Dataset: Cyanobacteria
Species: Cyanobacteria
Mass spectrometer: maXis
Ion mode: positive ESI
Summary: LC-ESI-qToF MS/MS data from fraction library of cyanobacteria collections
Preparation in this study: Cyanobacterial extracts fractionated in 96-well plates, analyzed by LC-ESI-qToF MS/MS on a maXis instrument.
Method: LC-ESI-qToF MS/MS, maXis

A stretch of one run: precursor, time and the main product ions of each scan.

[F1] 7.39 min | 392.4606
	151.096  16
	164.101  17
	195.124  28
	196.129  17
	221.172  79
	222.181  28
	238.173  33
	374.301  100
	375.309  20
	377.327  18

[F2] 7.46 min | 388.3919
	123.117  15
	192.131  21
	207.124  17
	221.174  21
	236.162  23
	262.179  100
	276.126  23
	311.260  14
	327.914  15
	374.302  46

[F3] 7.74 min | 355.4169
	135.092  15
	170.199  18
	209.203  19
	283.225  16
	285.137  17
	288.919  28
	319.163  16
	321.328  19
	353.265  100
	355.417  18

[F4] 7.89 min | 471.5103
	200.955  59
	236.019  68
	264.936  56
	292.903  61
	413.176  62
	430.207  100
	435.834  69
	441.247  58
	469.284  87
	469.329  71

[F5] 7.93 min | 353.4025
	109.101  77
	160.139  60
	222.202  60
	238.201  62
	282.903  66
	291.081  78
	311.129  72
	317.862  77
	321.319  76
	351.265  100

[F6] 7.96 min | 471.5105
	133.985  39
	139.148  38
	212.110  42
	215.985  38
	265.966  41
	270.979  39
	332.946  37
	468.540  89
	469.300  100
	469.376  40

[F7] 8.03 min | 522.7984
	184.108  80
	199.168  68
	257.080  74
	306.864  65
	366.948  97
	455.174  64
	455.259  64
	468.184  74
	479.345  100
	502.463  62

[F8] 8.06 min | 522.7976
	247.212  89
	270.320  98
	274.956  85
	288.925  96
	292.961  85
	393.346  89
	465.514  96
	479.232  100
	480.339  83
	497.360  89

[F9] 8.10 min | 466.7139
	129.990  34
	183.204  60
	226.997  37
	239.144  100
	242.285  50
	313.336  49
	339.848  41
	421.349  61
	451.319  46
	463.304  51

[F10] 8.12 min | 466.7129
	84.006  43
	185.044  40
	199.177  41
	213.190  46
	239.084  46
	239.148  100
	327.203  39
	450.284  45
	463.794  48
	464.291  61

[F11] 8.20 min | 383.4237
	141.094  21
	183.144  21
	193.097  21
	268.303  24
	293.296  25
	301.148  22
	304.263  100
	304.323  26
	307.235  27
	353.861  23

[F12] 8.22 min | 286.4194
	113.064  64
	131.000  50
	149.097  45
	181.095  50
	218.923  64
	243.232  100
	252.264  53
	260.124  67
	268.304  51
	284.325  73

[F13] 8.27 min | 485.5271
	261.121  73
	333.720  74
	378.972  90
	427.828  76
	429.179  76
	434.999  81
	436.233  90
	482.355  73
	482.537  74
	483.225  100

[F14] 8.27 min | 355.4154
	211.113  66
	231.095  43
	265.253  57
	279.185  43
	288.919  100
	289.012  50
	292.887  50
	303.898  49
	313.293  51
	332.311  43

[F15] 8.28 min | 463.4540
	178.867  78
	251.087  92
	279.971  88
	283.069  78
	303.884  90
	330.891  90
	351.852  76
	399.797  98
	452.782  92
	461.265  100

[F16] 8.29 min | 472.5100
	97.104  80
	129.993  85
	263.206  98
	299.150  72
	316.790  100
	387.860  80
	425.326  65
	427.956  69
	435.107  69
	469.386  72

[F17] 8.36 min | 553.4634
	125.132  31
	235.118  31
	237.169  37
	256.904  32
	309.162  30
	339.281  46
	432.824  33
	551.353  100
	551.638  37
	551.857  38

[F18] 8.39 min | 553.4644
	132.987  32
	236.129  27
	294.942  26
	338.858  27
	419.187  32
	485.338  24
	495.335  27
	550.829  28
	551.360  100
	551.834  29

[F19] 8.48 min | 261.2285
	177.125  100
	192.943  90
	215.055  77
	219.106  85
	220.103  75
	227.131  98
	241.949  83
	246.118  75
	259.096  79
	259.219  85

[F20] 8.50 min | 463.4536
	191.181  85
	226.966  100
	326.313  98
	339.268  80
	339.299  95
	367.185  91
	380.073  89
	386.341  100
	443.344  95
	461.286  96

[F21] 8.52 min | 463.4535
	137.103  95
	206.195  73
	221.037  75
	243.944  80
	270.310  78
	297.103  73
	336.193  69
	411.229  75
	421.226  98
	439.056  100

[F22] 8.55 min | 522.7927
	209.114  49
	270.324  60
	305.847  49
	313.117  51
	326.907  53
	395.250  51
	480.243  50
	485.806  72
	520.312  100
	521.235  50

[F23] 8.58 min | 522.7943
	184.891  84
	204.060  76
	264.871  68
	329.350  76
	340.894  73
	351.184  100
	405.863  71
	411.854  76
	465.355  84
	480.980  81

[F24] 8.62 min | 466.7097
	107.968  72
	141.173  72
	158.972  78
	166.087  72
	195.177  83
	226.951  75
	265.968  100
	463.272  75
	463.353  72
	464.311  94

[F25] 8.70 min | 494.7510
	177.115  25
	185.151  24
	213.072  26
	218.984  28
	226.952  79
	288.923  100
	292.232  24
	356.932  25
	434.796  31
	492.548  29

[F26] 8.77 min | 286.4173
	122.995  39
	196.946  27
	202.101  27
	242.253  47
	243.242  27
	249.146  37
	251.267  27
	267.149  36
	270.271  33
	284.297  100

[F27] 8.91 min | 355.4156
	187.062  14
	191.068  15
	217.058  14
	233.822  14
	278.700  17
	287.900  14
	288.928  18
	329.083  14
	353.269  27
	353.302  100

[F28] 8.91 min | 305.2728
	184.883  73
	209.077  100
	215.055  82
	228.266  68

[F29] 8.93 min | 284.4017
	98.955  69
	111.123  69
	116.104  85
	133.864  80
	149.951  85
	170.184  82
	217.096  92
	217.120  100
	217.888  92
	242.246  77

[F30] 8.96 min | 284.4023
	114.092  73
	125.096  70
	128.110  89
	158.160  86
	170.153  77
	237.163  83
	247.253  80
	254.923  100
	279.092  92
	282.269  70

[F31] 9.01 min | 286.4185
	144.102  9
	160.128  8
	169.186  8
	220.936  12
	239.165  8
	240.012  11
	253.188  8
	273.208  10
	273.900  12
	284.294  100

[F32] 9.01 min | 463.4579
	158.972  82
	205.142  71
	207.096  71
	210.122  66
	232.130  92
	381.311  76
	409.273  77
	409.942  69
	411.240  82
	461.093  100

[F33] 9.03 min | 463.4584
	103.075  73
	107.964  91
	135.117  84
	228.070  82
	242.290  100
	247.130  98
	331.180  75
	388.176  70
	390.214  77
	461.255  91

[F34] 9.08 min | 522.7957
	270.316  100
	378.792  52
	381.295  97
	411.901  47
	446.944  41
	450.143  54
	474.269  41
	481.356  43
	483.237  56
	520.583  60

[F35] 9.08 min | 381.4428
	109.100  71
	150.019  87
	175.951  82
	219.902  93
	315.141  100
	343.215  87
	373.290  87

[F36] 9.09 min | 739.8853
	124.048  11
	158.964  11
	218.164  13
	233.068  12
	362.917  11
	381.296  100
	382.298  19
	383.220  13
	383.295  10
	699.462  10

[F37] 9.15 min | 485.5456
	121.100  84
	272.946  81
	377.396  91
	389.691  86
	425.189  79
	437.242  79
	443.137  77
	443.267  100
	474.293  98
	482.394  88

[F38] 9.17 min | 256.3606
	95.086  42
	111.113  47
	127.959  41
	139.988  47
	157.972  49
	166.991  45
	190.008  54
	214.929  49
	221.140  46
	238.248  100

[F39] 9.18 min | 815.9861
	142.041  7
	158.963  8
	226.950  14
	301.301  7
	355.281  8
	461.858  7
	479.863  9
	485.358  100
	486.364  32
	487.368  12

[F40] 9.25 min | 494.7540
	226.949  100
	231.091  30
	238.104  26
	242.292  52
	291.289  21
	458.123  21
	472.705  25
	485.414  24
	492.414  27
	492.550  43

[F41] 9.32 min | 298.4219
	93.069  6
	133.089  5
	177.117  5
	200.108  5
	201.199  5
	211.060  6
	229.036  5
	256.262  100
	257.263  21
	274.272  4

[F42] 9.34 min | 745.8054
	226.954  36
	301.173  25
	385.237  66
	386.230  24
	455.274  24
	472.911  26
	540.907  24
	669.506  23
	743.429  44
	743.511  100

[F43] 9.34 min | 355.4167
	145.048  81
	203.169  86
	220.939  100
	245.119  84
	288.932  91
	314.192  84
	353.185  81
	353.276  95

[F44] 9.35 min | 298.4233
	98.096  7
	163.004  8
	178.840  7
	184.887  10
	233.913  13
	238.261  4
	256.262  100
	257.265  23
	258.270  6
	296.269  11

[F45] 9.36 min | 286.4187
	153.123  37
	155.020  34
	205.870  33
	217.152  34
	220.871  33
	220.928  31
	243.127  31
	268.297  32
	284.118  33
	284.294  100

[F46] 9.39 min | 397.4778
	201.239  72
	203.124  94
	231.092  89
	270.071  72
	276.234  77
	299.157  85
	299.230  87
	303.128  100
	331.173  74
	362.279  96

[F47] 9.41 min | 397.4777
	182.876  64
	213.070  82
	262.916  93
	273.151  72
	297.240  64
	327.235  100
	352.876  66
	395.223  82

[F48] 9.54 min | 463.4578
	153.122  82
	158.968  71
	242.279  80
	257.074  75
	289.186  70
	325.055  71
	374.209  75
	397.336  70
	416.835  70
	461.277  100

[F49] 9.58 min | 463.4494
	282.937  93
	393.217  100
	393.858  83
	393.961  91
	394.158  91
	398.337  98
	444.852  80
	447.185  83
	461.280  80
	461.350  85

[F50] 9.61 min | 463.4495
	270.315  74
	337.156  75
	371.179  96
	391.217  100
	421.292  96
	428.219  100
	461.166  91
	461.205  79
	461.354  75
	461.457  79

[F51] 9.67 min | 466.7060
	129.986  28
	252.877  34
	265.958  64
	270.306  27
	373.714  39
	433.353  24
	463.288  40
	463.775  48
	464.302  100
	464.778  23

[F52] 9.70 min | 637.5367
	158.962  53
	226.948  100
	362.928  57
	476.231  55
	486.199  58
	559.269  99
	560.269  52
	569.320  51
	587.263  59
	635.954  43

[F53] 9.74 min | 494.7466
	158.961  55
	226.950  100
	242.280  87
	288.917  77
	348.727  36
	356.916  35
	367.316  35
	437.234  30
	489.789  32
	492.549  70

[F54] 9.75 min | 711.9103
	226.950  5
	228.164  4
	367.319  100
	367.404  3
	368.321  40
	369.326  11
	371.161  4
	392.407  4
	393.839  3
	691.694  4

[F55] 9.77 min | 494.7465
	158.967  50
	223.121  52
	226.953  100
	227.206  45
	243.244  42
	246.861  50
	330.312  45
	411.149  43
	492.300  48
	492.554  100

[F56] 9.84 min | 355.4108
	148.080  98
	169.202  71
	217.085  61
	253.271  71
	284.293  86
	285.263  81
	288.921  66
	300.291  100
	314.296  83
	331.305  75

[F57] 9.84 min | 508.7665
	142.060  78
	158.969  98
	288.928  83
	292.256  78
	319.688  82
	373.708  85
	374.220  85
	435.231  87
	506.332  100
	506.534  82

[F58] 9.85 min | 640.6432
	121.098  77
	168.985  82
	282.283  75
	283.277  77
	292.263  90
	312.302  92
	364.930  82
	413.186  83
	489.029  90
	569.301  100

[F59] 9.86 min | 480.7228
	127.148  54
	242.275  52
	252.120  51
	281.148  51
	351.298  51
	393.198  62
	396.975  53
	442.304  100
	477.320  60
	478.488  55

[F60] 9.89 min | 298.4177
	140.882  38
	159.972  78
	165.161  43
	172.166  39
	173.039  38
	215.897  38
	247.200  37
	283.174  100
	283.248  41
	296.244  41

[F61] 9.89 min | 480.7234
	193.046  25
	204.107  23
	320.882  31
	415.289  26
	434.264  25
	441.302  32
	474.301  24
	475.350  24
	477.315  49
	478.324  100

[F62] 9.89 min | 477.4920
	135.002  77
	147.116  87
	210.115  77
	232.129  78
	242.288  75
	256.302  72
	261.254  72
	388.866  100
	437.247  74
	475.098  77

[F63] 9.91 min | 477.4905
	153.047  57
	155.147  56
	218.931  60
	256.295  97
	305.195  63
	360.892  58
	389.180  57
	395.122  64
	459.286  83
	475.185  100

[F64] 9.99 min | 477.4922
	153.058  100
	171.077  56
	266.166  56
	270.318  56
	415.249  51
	462.497  55
	474.206  67
	474.344  52
	475.469  63
	475.810  56

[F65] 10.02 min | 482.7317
	226.947  3
	230.238  3
	254.281  3
	255.291  3
	257.081  4
	297.149  3
	311.158  3
	411.237  4
	461.273  3
	480.548  100

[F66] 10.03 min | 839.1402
	158.962  23
	226.951  100
	269.959  11
	430.911  13
	566.882  18
	567.883  10
	634.878  21
	702.862  22
	704.869  15
	837.576  11

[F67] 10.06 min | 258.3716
	92.088  43
	101.057  47
	133.084  36
	137.101  47
	200.854  44
	256.205  42
	256.265  41
	256.299  100

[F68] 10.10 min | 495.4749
	158.961  9
	226.949  100
	362.921  19
	452.361  8
	463.273  8
	463.766  10
	492.485  7
	492.549  15
	493.024  8
	493.551  9

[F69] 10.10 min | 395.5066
	133.097  26
	145.100  34
	147.116  26
	157.097  22
	159.113  23
	173.131  31
	174.134  23
	199.147  20
	393.207  100
	393.294  49

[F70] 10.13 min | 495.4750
	158.963  47
	226.953  100
	242.283  31
	294.956  27
	394.259  24
	452.476  30
	455.308  34
	471.283  25
	492.544  22
	492.801  20

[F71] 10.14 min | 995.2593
	158.961  6
	226.951  29
	360.211  6
	362.928  10
	394.018  7
	518.371  8
	522.596  100
	522.684  8
	523.599  44
	524.602  11

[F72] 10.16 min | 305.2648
	158.961  32
	264.194  34
	267.087  33
	287.118  32
	303.105  100
	303.149  41
	303.192  42

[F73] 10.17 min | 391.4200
	109.103  70
	131.087  39
	141.020  36
	149.023  100
	157.108  55
	167.036  53
	279.151  50
	299.952  47
	367.196  35
	389.410  37

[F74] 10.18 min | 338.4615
	112.120  25
	139.112  26
	149.130  20
	179.177  19
	195.179  27
	241.225  21
	270.277  20
	282.286  20
	321.314  100
	322.323  23

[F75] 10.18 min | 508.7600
	200.953  42
	226.954  100
	228.205  49
	242.286  37
	284.335  41
	407.204  45
	505.344  41
	505.504  39
	506.352  41
	507.093  64

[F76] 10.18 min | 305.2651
	111.113  35
	121.090  37
	149.023  31
	167.039  41
	173.103  32
	198.980  34
	216.849  33
	303.104  100
	303.148  39
	303.187  34

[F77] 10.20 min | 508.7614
	158.963  49
	226.942  83
	254.246  48
	256.299  60
	288.924  100
	302.781  56
	373.718  51
	466.220  55
	469.810  52
	483.210  63

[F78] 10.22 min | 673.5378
	158.962  51
	527.208  79
	528.203  42
	541.211  48
	542.229  72
	613.257  45
	641.275  60
	642.280  100
	643.285  67
	671.392  63

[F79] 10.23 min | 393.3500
	149.022  100
	159.111  65
	226.952  65
	266.963  58
	273.140  69
	279.161  62
	323.050  56
	391.155  99
	391.218  58
	391.278  85

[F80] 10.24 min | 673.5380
	165.051  30
	226.949  32
	271.079  29
	472.897  39
	509.190  32
	510.198  35
	542.226  41
	642.277  100
	644.288  42
	671.404  55

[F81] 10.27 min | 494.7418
	158.963  59
	226.950  100
	294.937  24
	362.922  30
	428.294  16
	458.735  16
	459.289  16
	471.768  19
	492.305  17
	492.550  21

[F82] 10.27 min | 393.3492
	148.933  45
	260.153  51
	329.235  55
	391.192  100

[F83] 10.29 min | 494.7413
	217.107  32
	226.950  100
	269.230  27
	290.929  26
	349.162  24
	452.482  42
	455.344  25
	463.287  29
	492.542  32
	493.230  39

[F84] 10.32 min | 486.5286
	117.090  88
	158.968  96
	244.851  94
	374.230  90
	375.224  90
	383.284  90
	395.714  94
	421.857  100
	483.324  92
	484.536  88

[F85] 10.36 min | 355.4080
	101.081  59
	133.081  55
	187.058  38
	226.956  58
	314.191  59
	317.038  50
	333.720  39
	336.258  58
	353.274  44
	353.356  100

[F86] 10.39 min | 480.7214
	91.021  59
	129.987  61
	195.120  57
	242.286  100
	256.299  55
	265.969  82
	305.168  64
	360.327  58
	441.296  86
	477.754  61

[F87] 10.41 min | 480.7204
	135.000  46
	226.948  68
	234.867  48
	256.292  57
	263.157  41
	309.172  43
	411.266  64
	420.221  52
	421.883  45
	441.298  100

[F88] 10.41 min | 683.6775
	104.918  56
	158.964  60
	200.953  55
	226.957  67
	456.871  82
	475.178  60
	619.408  62
	661.482  68
	667.478  58
	680.455  100

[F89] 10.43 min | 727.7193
	122.093  59
	171.064  49
	184.891  100
	226.949  80
	320.861  68
	366.122  48
	459.909  65
	592.818  79
	613.149  52
	660.784  49

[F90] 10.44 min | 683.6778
	129.984  37
	149.042  36
	226.952  100
	252.881  39
	297.287  39
	559.247  37
	601.303  40
	613.340  40
	680.418  53
	681.492  75

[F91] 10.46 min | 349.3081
	127.144  24
	132.992  23
	142.938  27
	151.092  30
	218.174  31
	253.140  31
	283.929  31
	287.188  25
	347.124  29
	347.174  100

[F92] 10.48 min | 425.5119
	220.929  56
	222.971  53
	228.229  51
	257.266  60
	259.077  71
	288.913  74
	355.316  55
	409.258  49
	423.236  100

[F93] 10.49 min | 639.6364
	150.129  58
	226.947  37
	265.968  44
	309.980  39
	554.310  51
	569.314  100
	573.070  35
	596.970  35
	630.499  45
	637.546  37

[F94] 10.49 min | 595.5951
	111.090  55
	158.961  67
	265.955  57
	345.893  62
	524.832  71
	526.289  100
	563.351  58
	563.842  55
	593.542  58
	593.601  87

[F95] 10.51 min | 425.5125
	121.067  82
	155.085  100
	208.164  77
	223.908  98
	272.232  73
	287.163  80
	306.155  71
	381.944  75
	385.292  71
	423.226  75

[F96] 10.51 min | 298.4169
	184.883  100
	256.267  67
	281.296  59
	284.274  59
	296.196  78

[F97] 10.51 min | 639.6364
	135.004  82
	147.000  77
	158.966  79
	170.037  82
	283.262  74
	284.276  75
	364.899  91
	364.952  100
	635.870  75
	637.377  84

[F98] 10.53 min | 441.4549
	226.954  75
	237.001  50
	246.119  54
	262.910  71
	371.174  49
	401.306  56
	438.238  59
	439.244  100
	439.350  49
	439.898  62

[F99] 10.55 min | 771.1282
	158.964  84
	226.950  100
	362.927  47
	430.911  97
	432.906  20
	498.898  71
	566.890  86
	634.880  40
	636.887  21
	702.867  36

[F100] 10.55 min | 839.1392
	226.951  100
	362.927  39
	422.253  13
	430.911  36
	498.896  17
	566.891  24
	702.868  40
	770.849  19
	771.488  17
	837.465  15

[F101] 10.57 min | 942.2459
	226.950  39
	265.961  12
	328.235  9
	362.924  9
	416.495  7
	508.576  8
	522.469  8
	522.597  100
	523.600  30
	583.877  7

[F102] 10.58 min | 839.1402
	226.951  100
	320.861  14
	362.925  23
	430.913  41
	498.903  17
	566.892  31
	634.873  14
	702.864  15
	771.498  13
	835.564  13

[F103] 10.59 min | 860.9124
	226.948  27
	265.968  7
	293.102  6
	441.295  100
	442.301  53
	443.305  10
	455.310  7
	456.837  7
	522.597  32
	523.597  12

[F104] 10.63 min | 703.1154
	158.962  46
	226.952  77
	227.952  13
	362.925  19
	430.913  100
	431.913  13
	498.898  18
	566.890  16
	701.392  18
	701.543  11

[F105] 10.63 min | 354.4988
	119.075  93
	152.160  86
	185.049  92
	212.133  69
	226.953  71
	273.887  75
	284.299  100
	285.309  68
	288.933  61
	300.284  86

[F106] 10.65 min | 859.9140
	226.949  5
	441.298  100
	442.302  29
	443.303  5

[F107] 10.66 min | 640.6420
	181.169  53
	226.948  69
	261.126  81
	369.099  57
	441.295  61
	553.297  75
	569.319  100
	579.309  57
	637.377  73
	637.465  57

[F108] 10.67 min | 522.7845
	184.886  46
	252.872  44
	270.316  100
	271.318  86
	320.872  53
	388.853  48
	437.261  39
	441.304  70
	442.303  51
	520.582  47

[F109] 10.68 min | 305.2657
	149.022  45
	156.832  48
	259.185  43
	274.137  53
	303.101  47
	303.143  100

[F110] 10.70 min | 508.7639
	95.050  20
	301.978  16
	306.892  24
	323.061  16
	349.366  15
	363.199  15
	441.299  100
	442.298  33
	505.337  28
	506.564  34

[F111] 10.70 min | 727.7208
	174.959  40
	185.889  50
	226.947  39
	227.952  40
	242.929  44
	375.879  45
	592.807  100
	685.442  71
	686.426  54
	720.480  43

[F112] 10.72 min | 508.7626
	256.301  21
	306.895  17
	307.808  10
	441.296  100
	441.372  9
	442.299  16
	454.236  9
	462.381  9
	487.765  11
	506.574  14

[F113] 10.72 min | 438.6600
	133.088  69
	149.029  100
	171.126  73
	214.254  95
	215.254  60
	253.127  58
	270.312  70
	315.155  69
	349.202  76
	371.173  67

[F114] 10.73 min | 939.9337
	158.967  5
	226.952  16
	265.963  8
	362.923  9
	416.174  6
	522.596  100
	523.599  44
	566.882  7
	736.862  5
	937.588  5

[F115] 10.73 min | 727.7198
	226.951  100
	265.964  53
	303.130  46
	311.226  54
	352.905  51
	459.890  45
	490.903  44
	685.438  43
	689.932  44
	725.455  47

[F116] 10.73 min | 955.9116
	114.058  35
	200.952  34
	226.951  100
	362.922  41
	441.296  44
	508.578  35
	522.596  51
	523.606  35
	802.194  46
	918.114  33

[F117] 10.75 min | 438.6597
	60.087  80
	141.090  77
	171.056  66
	216.925  79
	328.310  83
	354.300  67
	371.156  100
	394.238  77
	436.292  79
	437.132  79

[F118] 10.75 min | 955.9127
	125.101  27
	226.950  100
	317.101  35
	326.877  30
	337.145  27
	441.297  39
	498.893  39
	522.584  30
	523.596  38
	905.315  31
